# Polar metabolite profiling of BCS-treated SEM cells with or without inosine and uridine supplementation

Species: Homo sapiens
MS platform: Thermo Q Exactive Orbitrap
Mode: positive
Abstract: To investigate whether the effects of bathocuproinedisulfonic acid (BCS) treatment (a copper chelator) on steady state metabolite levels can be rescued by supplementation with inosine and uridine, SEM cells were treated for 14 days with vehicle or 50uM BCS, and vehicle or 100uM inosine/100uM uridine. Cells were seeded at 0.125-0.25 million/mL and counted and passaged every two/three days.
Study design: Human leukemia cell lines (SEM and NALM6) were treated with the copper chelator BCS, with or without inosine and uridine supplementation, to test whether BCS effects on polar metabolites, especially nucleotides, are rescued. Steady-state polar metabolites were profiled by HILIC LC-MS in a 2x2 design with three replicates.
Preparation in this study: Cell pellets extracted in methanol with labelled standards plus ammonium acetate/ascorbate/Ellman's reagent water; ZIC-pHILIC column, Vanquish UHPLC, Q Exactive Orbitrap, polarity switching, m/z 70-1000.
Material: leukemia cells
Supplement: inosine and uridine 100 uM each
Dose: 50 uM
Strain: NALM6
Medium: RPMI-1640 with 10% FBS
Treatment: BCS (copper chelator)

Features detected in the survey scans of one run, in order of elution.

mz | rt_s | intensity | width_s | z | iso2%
303.068 | 468 | 1.4e5 | 5 | - | -
146.165 | 469 | 6.9e5 | 26 | - | -
278.086 | 469 | 6.4e5 | 23 | - | -
280.102 | 469 | 6.4e5 | 18 | - | -
268.102 | 469 | 6.4e5 | 15 | - | -
248.035 | 469 | 5.0e5 | 15 | - | -
258.002 | 469 | 4.7e5 | 8 | - | -
335.037 | 469 | 2.8e5 | 9 | - | -
239.139 | 469 | 2.6e5 | 16 | - | -
285.057 | 469 | 2.1e5 | 8 | - | -
179.064 | 469 | 2.0e5 | 17 | - | -
233.113 | 471 | 2.7e5 | 8 | - | -
73.789 | 471 | 2.4e5 | 18 | - | -
125.071 | 471 | 2.0e5 | 14 | - | -
301.127 | 471 | 1.8e5 | 7 | - | -
774.598 | 471 | 1.5e5 | 7 | - | -
158.154 | 472 | 5.7e5 | 21 | - | -
345.056 | 472 | 3.4e5 | 14 | - | -
784.580 | 472 | 2.3e5 | 7 | - | -
759.570 | 472 | 1.9e5 | 9 | - | -
722.507 | 472 | 1.8e5 | 14 | - | -
228.111 | 473 | 6.8e5 | 7 | - | -
102.128 | 473 | 4.9e5 | 16 | - | -
457.303 | 473 | 4.0e5 | 154 | - | -
133.082 | 473 | 3.2e5 | 5 | - | -
339.107 | 473 | 3.0e5 | 6 | - | -
304.161 | 473 | 2.1e5 | 13 | - | -
209.153 | 473 | 1.7e5 | 10 | - | -
126.055 | 473 | 1.6e5 | 8 | - | -
461.358 | 474 | 9.8e5 | 13 | - | -
123.988 | 474 | 5.1e5 | 20 | - | -
285.094 | 474 | 2.1e5 | 24 | - | -
190.050 | 474 | 1.4e5 | 7 | - | -
704.576 | 474 | 1.4e5 | 11 | - | -
526.431 | 474 | 1.4e5 | 9 | - | -
444.379 | 475 | 4.5e5 | 15 | 1 | -
150.128 | 475 | 3.8e5 | 112 | - | -
270.102 | 475 | 2.6e5 | 24 | - | -
582.989 | 475 | 2.3e5 | 15 | - | -
193.159 | 475 | 2.0e5 | 8 | - | -
101.107 | 475 | 1.2e5 | 8 | - | -
428.384 | 475 | 1.2e5 | 6 | - | -
154.100 | 476 | 5.5e5 | 18 | - | -
419.081 | 476 | 5.0e5 | 16 | - | -
686.096 | 476 | 4.6e5 | 17 | - | -
463.089 | 476 | 4.1e5 | 15 | - | -
257.998 | 476 | 2.4e5 | 6 | - | -
312.114 | 476 | 1.9e5 | 17 | - | -
137.046 | 476 | 1.4e5 | 8 | - | -
410.374 | 476 | 1.3e5 | 6 | - | -
73.790 | 477 | 5.6e5 | 13 | - | -
132.118 | 477 | 3.9e5 | 15 | - | -
234.061 | 477 | 3.3e5 | 20 | - | -
316.126 | 477 | 2.5e5 | 7 | - | -
746.568 | 477 | 2.5e5 | 15 | - | -
173.201 | 477 | 2.4e5 | 15 | - | -
119.085 | 477 | 2.2e5 | 10 | - | -
327.008 | 477 | 2.1e5 | 21 | - | -
626.977 | 477 | 2.1e5 | 7 | - | -
123.040 | 477 | 1.5e5 | 7 | - | -
438.378 | 477 | 1.5e5 | 8 | - | -
542.069 | 479 | 5.1e5 | 11 | 1 | -
229.118 | 479 | 4.7e5 | 21 | - | -
152.032 | 479 | 2.9e5 | 7 | - | -
251.185 | 479 | 2.4e5 | 17 | - | -
205.129 | 479 | 2.3e5 | 7 | - | -
151.097 | 479 | 2.0e5 | 15 | - | -
73.901 | 479 | 1.5e5 | 7 | - | -
283.078 | 479 | 1.5e5 | 5 | - | -
198.185 | 479 | 1.5e5 | 17 | - | -
524.057 | 479 | 1.5e5 | 9 | - | -
200.165 | 479 | 1.3e5 | 11 | - | -
132.101 | 480 | 3.8e5 | 57 | - | -
85.052 | 480 | 3.3e5 | 7 | - | -
151.048 | 480 | 3.1e5 | 9 | - | -
428.036 | 480 | 2.8e5 | 9 | - | -
163.075 | 480 | 1.6e5 | 11 | - | -
147.027 | 481 | 9.3e5 | 8 | - | -
130.041 | 481 | 5.9e5 | 13 | - | -
198.149 | 481 | 2.5e5 | 15 | - | -
138.091 | 481 | 1.6e5 | 11 | - | -
437.092 | 482 | 1.1e6 | 20 | 1 | -
293.145 | 482 | 5.1e5 | 7 | - | -
298.039 | 482 | 3.3e5 | 6 | - | -
172.133 | 482 | 2.2e5 | 18 | - | -
190.118 | 482 | 2.1e5 | 15 | - | -
130.040 | 483 | 6.2e5 | 21 | - | -
85.052 | 483 | 5.3e5 | 5 | - | -
147.064 | 483 | 5.3e5 | 19 | - | -
169.986 | 483 | 3.2e5 | 6 | - | -
400.253 | 483 | 3.1e5 | 16 | - | -
576.410 | 483 | 3.1e5 | 113 | - | -
522.120 | 483 | 2.8e5 | 7 | - | -
309.227 | 483 | 2.3e5 | 20 | - | -
263.002 | 483 | 1.5e5 | 7 | - | -
789.129 | 484 | 2.5e5 | 10 | - | -
170.096 | 484 | 1.8e5 | 21 | - | -
280.162 | 484 | 1.7e5 | 13 | - | -
126.017 | 486 | 9.3e5 | 5 | - | -
125.983 | 486 | 4.4e5 | 11 | - | -
235.041 | 486 | 4.2e5 | 6 | - | -
380.167 | 486 | 2.1e5 | 30 | - | -
114.091 | 486 | 1.9e5 | 17 | - | -
361.182 | 487 | 9.9e5 | 25 | - | -
220.081 | 487 | 6.0e5 | 18 | - | -
85.052 | 487 | 5.9e5 | 5 | - | -
420.318 | 487 | 2.4e5 | 8 | - | -
398.129 | 487 | 2.2e5 | 14 | - | -
485.071 | 487 | 1.9e5 | 6 | - | -
84.024 | 487 | 1.4e5 | 8 | - | -
552.083 | 488 | 5.7e5 | 10 | - | -
365.071 | 488 | 4.7e5 | 13 | - | -
75.031 | 488 | 3.6e5 | 10 | - | -
428.139 | 488 | 1.8e5 | 16 | - | -
751.093 | 489 | 8.5e5 | 13 | - | -
147.087 | 489 | 6.1e5 | 11 | - | -
266.086 | 489 | 5.7e5 | 18 | - | -
85.028 | 489 | 4.6e5 | 8 | - | -
775.070 | 489 | 4.1e5 | 19 | - | -
500.054 | 489 | 3.9e5 | 13 | - | -
507.126 | 489 | 3.4e5 | 18 | - | -
753.088 | 489 | 3.2e5 | 8 | - | -
80.964 | 489 | 3.0e5 | 11 | - | -
159.113 | 489 | 2.0e5 | 21 | - | -
398.032 | 490 | 9.4e5 | 23 | - | -
774.076 | 490 | 5.3e5 | 16 | - | -
667.133 | 490 | 4.1e5 | 18 | - | -
539.020 | 490 | 2.5e5 | 14 | - | -
525.043 | 490 | 1.9e5 | 17 | - | -
259.092 | 490 | 1.8e5 | 13 | - | -
523.048 | 491 | 1.0e6 | 22 | - | -
130.059 | 491 | 7.1e5 | 11 | - | -
92.016 | 491 | 6.9e5 | 25 | - | -
273.018 | 491 | 6.7e5 | 17 | - | -
127.019 | 491 | 5.9e5 | 16 | - | -
876.107 | 491 | 5.3e5 | 11 | - | -
473.119 | 492 | 7.7e5 | 14 | - | -
147.066 | 492 | 7.3e5 | 23 | - | -
149.064 | 492 | 6.3e5 | 10 | - | -
130.066 | 492 | 5.0e5 | 16 | - | -
146.980 | 492 | 4.9e5 | 22 | - | -
147.095 | 492 | 4.6e5 | 15 | - | -
301.113 | 492 | 3.9e5 | 17 | - | -
126.060 | 492 | 3.7e5 | 15 | - | -
878.103 | 492 | 2.7e5 | 8 | - | -
387.035 | 492 | 2.5e5 | 19 | - | -
172.152 | 492 | 2.2e5 | 32 | - | -
253.039 | 492 | 2.0e5 | 9 | - | -
126.017 | 494 | 1.0e6 | 19 | - | -
126.029 | 494 | 4.1e5 | 11 | - | -
388.033 | 494 | 1.8e5 | 9 | - | -
535.088 | 494 | 1.6e5 | 14 | - | -
159.029 | 495 | 5.7e5 | 21 | - | -
85.052 | 495 | 4.9e5 | 13 | - | -
147.090 | 495 | 4.9e5 | 25 | - | -
244.165 | 495 | 2.0e5 | 17 | - | -
411.076 | 495 | 1.7e5 | 8 | - | -
126.018 | 496 | 9.1e5 | 11 | - | -
304.113 | 496 | 2.3e5 | 9 | - | -
488.357 | 496 | 2.1e5 | 10 | - | -
158.044 | 496 | 1.8e5 | 9 | - | -
96.016 | 496 | 1.4e5 | 10 | - | -
138.055 | 496 | 1.3e5 | 8 | - | -
130.088 | 497 | 9.4e5 | 9 | - | -
147.122 | 497 | 7.2e5 | 11 | - | -
360.149 | 497 | 3.1e5 | 24 | - | -
450.104 | 497 | 3.1e5 | 16 | - | -
375.091 | 497 | 2.2e5 | 21 | - | -
175.043 | 497 | 2.1e5 | 21 | - | -
285.093 | 497 | 1.8e5 | 9 | - | -
165.087 | 498 | 1.0e6 | 6 | - | -
293.097 | 498 | 6.1e5 | 21 | - | -
231.097 | 498 | 5.8e5 | 8 | - | -
324.092 | 498 | 4.8e5 | 7 | - | -
113.023 | 498 | 4.4e5 | 27 | - | -
146.045 | 498 | 4.3e5 | 21 | - | -
393.081 | 498 | 3.5e5 | 9 | - | -
351.055 | 498 | 3.3e5 | 22 | - | -
275.087 | 498 | 3.2e5 | 11 | - | -
248.076 | 498 | 3.1e5 | 14 | - | -
322.076 | 498 | 2.6e5 | 14 | - | -
216.086 | 498 | 2.5e5 | 14 | - | -
208.045 | 498 | 1.9e5 | 13 | - | -
362.020 | 498 | 1.7e5 | 10 | - | -
485.074 | 498 | 1.7e5 | 9 | - | -
482.405 | 498 | 1.6e5 | 10 | - | -
470.076 | 498 | 1.4e5 | 8 | - | -
257.076 | 499 | 9.2e5 | 11 | - | -
232.042 | 499 | 7.8e5 | 14 | - | -
486.071 | 499 | 6.0e5 | 19 | - | -
321.092 | 499 | 5.7e5 | 13 | - | -
399.012 | 499 | 4.9e5 | 13 | - | -
190.071 | 499 | 4.7e5 | 16 | - | -
268.102 | 499 | 4.3e5 | 18 | - | -
133.055 | 499 | 4.2e5 | 6 | - | -
293.084 | 499 | 2.7e5 | 13 | - | -
305.050 | 499 | 2.1e5 | 8 | - | -
197.056 | 499 | 1.9e5 | 11 | - | -
736.099 | 499 | 1.7e5 | 10 | - | -
377.165 | 499 | 1.5e5 | 11 | - | -
537.041 | 500 | 9.9e5 | 17 | - | -
147.125 | 500 | 9.3e5 | 8 | - | -
255.016 | 500 | 5.6e5 | 13 | - | -
234.080 | 500 | 4.2e5 | 16 | - | -
253.091 | 500 | 4.0e5 | 21 | - | -
193.054 | 500 | 3.5e5 | 19 | - | -
373.037 | 500 | 3.4e5 | 8 | - | -
337.093 | 500 | 3.3e5 | 13 | - | -
296.097 | 500 | 2.4e5 | 17 | - | -
204.043 | 500 | 2.4e5 | 17 | - | -
540.044 | 500 | 2.2e5 | 8 | - | -
306.263 | 500 | 2.1e5 | 15 | - | -
134.045 | 500 | 2.0e5 | 9 | - | -
182.081 | 500 | 1.3e5 | 9 | - | -
393.102 | 502 | 1.0e6 | 26 | - | -
74.023 | 502 | 9.7e5 | 9 | - | -
210.061 | 502 | 9.1e5 | 16 | - | -
382.042 | 502 | 6.4e5 | 11 | - | -
237.006 | 502 | 5.6e5 | 15 | - | -
329.061 | 502 | 4.7e5 | 8 | - | -
106.086 | 502 | 4.4e5 | 56 | - | -
111.007 | 502 | 4.4e5 | 10 | - | -
276.998 | 502 | 3.8e5 | 15 | - | -
365.105 | 502 | 3.3e5 | 14 | - | -
133.101 | 502 | 3.0e5 | 14 | - | -
72.044 | 502 | 2.9e5 | 17 | - | -
215.066 | 502 | 2.8e5 | 16 | - | -
121.069 | 502 | 2.5e5 | 13 | - | -
323.060 | 502 | 2.4e5 | 17 | - | -
347.059 | 502 | 2.3e5 | 15 | - | -
703.573 | 502 | 2.1e5 | 13 | - | -
415.008 | 502 | 1.8e5 | 10 | - | -
420.318 | 502 | 1.6e5 | 13 | - | -
349.074 | 502 | 1.6e5 | 7 | - | -
229.199 | 502 | 1.6e5 | 8 | - | -
260.076 | 502 | 1.4e5 | 10 | - | -
345.042 | 502 | 1.3e5 | 8 | - | -
342.102 | 503 | 7.6e5 | 17 | - | -
335.081 | 503 | 6.8e5 | 19 | - | -
377.086 | 503 | 6.5e5 | 18 | - | -
166.071 | 503 | 5.9e5 | 10 | - | -
245.076 | 503 | 5.0e5 | 8 | - | -
173.055 | 503 | 4.7e5 | 18 | - | -
157.061 | 503 | 3.7e5 | 9 | - | -
459.071 | 503 | 3.3e5 | 18 | - | -
492.114 | 503 | 3.3e5 | 10 | - | -
97.028 | 503 | 3.1e5 | 24 | - | -
445.977 | 503 | 3.0e5 | 38 | - | -
319.063 | 503 | 2.9e5 | 10 | - | -
611.084 | 503 | 2.7e5 | 19 | - | -
239.066 | 503 | 2.5e5 | 13 | - | -
238.092 | 503 | 1.8e5 | 13 | - | -
291.068 | 503 | 1.6e5 | 6 | - | -
375.040 | 504 | 7.0e5 | 23 | - | -
134.058 | 504 | 6.1e5 | 15 | - | -
145.097 | 504 | 2.9e5 | 9 | - | -
218.066 | 504 | 2.4e5 | 15 | - | -
483.109 | 504 | 2.2e5 | 6 | - | -
70.029 | 504 | 2.2e5 | 14 | - | -
294.081 | 505 | 9.8e5 | 17 | - | -
87.044 | 505 | 9.6e5 | 16 | - | -
74.024 | 505 | 9.2e5 | 7 | - | -
148.012 | 505 | 6.9e5 | 5 | - | -
184.007 | 505 | 6.2e5 | 5 | - | -
551.073 | 505 | 4.8e5 | 17 | - | -
98.984 | 505 | 4.6e5 | 7 | - | -
88.059 | 505 | 2.4e5 | 8 | - | -
176.055 | 505 | 2.1e5 | 14 | - | -
364.123 | 505 | 1.9e5 | 10 | - | -
396.093 | 505 | 1.7e5 | 5 | - | -
312.092 | 505 | 1.5e5 | 9 | - | -
125.000 | 506 | 1.0e6 | 6 | - | -
416.066 | 506 | 4.0e5 | 18 | - | -
340.086 | 506 | 2.2e5 | 15 | - | -
384.114 | 507 | 3.8e5 | 9 | - | -
86.096 | 507 | 3.6e5 | 11 | - | -
758.567 | 507 | 1.9e5 | 8 | - | -
155.042 | 508 | 1.1e6 | 11 | - | -
148.070 | 508 | 1.0e6 | 11 | - | -
131.055 | 508 | 3.2e5 | 13 | - | -
114.055 | 508 | 2.6e5 | 29 | - | -
251.095 | 508 | 2.5e5 | 13 | - | -
119.086 | 508 | 2.4e5 | 47 | - | -
289.054 | 508 | 1.9e5 | 24 | - | -
130.011 | 510 | 8.3e5 | 8 | - | -
222.029 | 510 | 3.1e5 | 8 | - | -
472.129 | 510 | 2.6e5 | 13 | - | -
178.159 | 510 | 2.3e5 | 113 | - | -
80.973 | 510 | 2.1e5 | 9 | - | -
103.062 | 510 | 1.8e5 | 6 | - | -
73.028 | 510 | 1.5e5 | 11 | - | -
219.097 | 511 | 4.9e5 | 13 | - | -
331.069 | 511 | 4.7e5 | 8 | - | -
368.090 | 511 | 4.2e5 | 10 | - | -
75.031 | 511 | 4.0e5 | 11 | - | -
153.071 | 511 | 3.9e5 | 11 | - | -
80.049 | 511 | 3.7e5 | 16 | - | -
125.071 | 511 | 2.3e5 | 30 | - | -
85.028 | 512 | 1.0e6 | 15 | - | -
146.165 | 512 | 6.3e5 | 18 | - | -
172.060 | 512 | 4.5e5 | 18 | - | -
136.039 | 512 | 4.4e5 | 29 | - | -
89.055 | 512 | 4.3e5 | 9 | - | -
273.075 | 512 | 4.2e5 | 6 | - | -
507.113 | 512 | 4.1e5 | 9 | - | -
380.011 | 512 | 3.8e5 | 9 | - | -
147.029 | 512 | 3.6e5 | 7 | - | -
107.065 | 512 | 2.9e5 | 15 | - | -
355.067 | 512 | 2.8e5 | 8 | - | -
85.041 | 512 | 2.2e5 | 13 | - | -
130.091 | 513 | 7.9e5 | 5 | - | -
227.114 | 513 | 5.6e5 | 14 | - | -
120.044 | 513 | 3.0e5 | 25 | - | -
185.071 | 514 | 1.0e6 | 34 | - | -
238.045 | 514 | 7.0e5 | 10 | - | -
148.042 | 514 | 5.1e5 | 11 | - | -
148.074 | 514 | 4.5e5 | 13 | - | -
399.129 | 514 | 4.1e5 | 8 | - | -
130.061 | 514 | 3.5e5 | 14 | - | -
281.061 | 514 | 3.0e5 | 37 | - | -
132.102 | 514 | 2.8e5 | 125 | - | -
346.062 | 514 | 2.2e5 | 10 | - | -
148.045 | 515 | 5.1e5 | 8 | - | -
242.077 | 515 | 2.9e5 | 15 | - | -
362.060 | 516 | 2.6e5 | 9 | - | -
397.165 | 516 | 2.1e5 | 16 | - | -
663.453 | 516 | 2.1e5 | 126 | - | -
427.099 | 518 | 7.8e5 | 14 | - | -
184.084 | 518 | 7.7e5 | 19 | - | -
198.053 | 518 | 7.5e5 | 13 | - | -
186.052 | 518 | 7.4e5 | 21 | - | -
392.062 | 518 | 3.7e5 | 10 | - | -
268.102 | 518 | 3.3e5 | 15 | - | -
184.102 | 518 | 2.1e5 | 17 | - | -
79.043 | 518 | 1.9e5 | 10 | - | -
150.076 | 518 | 1.7e5 | 8 | - | -
91.054 | 518 | 1.5e5 | 17 | - | -
83.060 | 519 | 9.5e5 | 37 | - | -
543.025 | 519 | 2.7e5 | 15 | - | -
379.086 | 519 | 2.0e5 | 26 | - | -
360.113 | 519 | 1.4e5 | 9 | - | -
298.096 | 520 | 5.7e5 | 15 | - | -
691.136 | 520 | 3.4e5 | 10 | - | -
444.331 | 520 | 1.6e5 | 14 | - | -
242.126 | 520 | 1.2e5 | 7 | - | -
220.081 | 521 | 6.5e5 | 14 | - | -
345.105 | 521 | 6.1e5 | 14 | - | -
720.124 | 521 | 5.0e5 | 8 | - | -
272.999 | 521 | 3.0e5 | 15 | - | -
148.014 | 521 | 3.0e5 | 8 | - | -
660.103 | 521 | 1.4e5 | 9 | - | -
127.050 | 521 | 1.3e5 | 10 | - | -
430.038 | 522 | 2.4e5 | 33 | - | -
620.435 | 522 | 2.3e5 | 60 | - | -
308.071 | 522 | 2.0e5 | 11 | - | -
113.071 | 522 | 1.9e5 | 24 | - | -
244.165 | 522 | 1.7e5 | 16 | - | -
184.008 | 523 | 8.9e5 | 22 | - | -
376.026 | 523 | 5.0e5 | 11 | - | -
130.011 | 523 | 4.4e5 | 16 | - | -
184.087 | 523 | 4.2e5 | 33 | - | -
630.082 | 523 | 4.0e5 | 16 | - | -
530.055 | 523 | 3.9e5 | 17 | - | -
86.096 | 523 | 3.7e5 | 18 | - | -
560.078 | 523 | 3.0e5 | 16 | - | -
92.046 | 523 | 2.6e5 | 17 | - | -
532.385 | 523 | 2.5e5 | 16 | - | -
415.008 | 523 | 2.4e5 | 10 | - | -
340.988 | 523 | 2.3e5 | 13 | - | -
126.266 | 523 | 2.0e5 | 16 | - | -
164.092 | 523 | 2.0e5 | 7 | - | -
232.042 | 523 | 1.4e5 | 10 | - | -
263.049 | 523 | 1.2e5 | 9 | - | -
194.102 | 524 | 3.8e5 | 15 | - | -
130.089 | 524 | 3.8e5 | 10 | - | -
198.149 | 524 | 2.3e5 | 18 | - | -
147.083 | 524 | 2.1e5 | 17 | - | -
138.054 | 524 | 1.4e5 | 7 | - | -
147.124 | 524 | 1.3e5 | 11 | - | -
248.053 | 526 | 5.1e5 | 13 | - | -
150.128 | 526 | 2.7e5 | 138 | - | -
505.370 | 526 | 2.6e5 | 7 | - | -
758.567 | 526 | 2.4e5 | 61 | - | -
96.044 | 526 | 1.7e5 | 45 | - | -
121.045 | 526 | 1.4e5 | 13 | - | -
180.066 | 526 | 1.3e5 | 5 | - | -
297.134 | 526 | 1.0e5 | 6 | - | -
505.030 | 527 | 7.2e5 | 14 | - | -
309.079 | 527 | 5.4e5 | 11 | - | -
664.460 | 527 | 2.3e5 | 94 | - | -
245.077 | 527 | 2.1e5 | 14 | - | -
234.097 | 527 | 1.9e5 | 14 | - | -
314.146 | 527 | 1.2e5 | 11 | - | -
175.043 | 527 | 1.1e5 | 9 | - | -
358.367 | 527 | 9.8e4 | 7 | - | -
278.063 | 528 | 8.7e5 | 11 | - | -
184.143 | 528 | 6.0e5 | 6 | - | -
307.078 | 528 | 3.9e5 | 18 | - | -
478.084 | 528 | 3.8e5 | 23 | - | -
196.060 | 528 | 2.8e5 | 31 | - | -
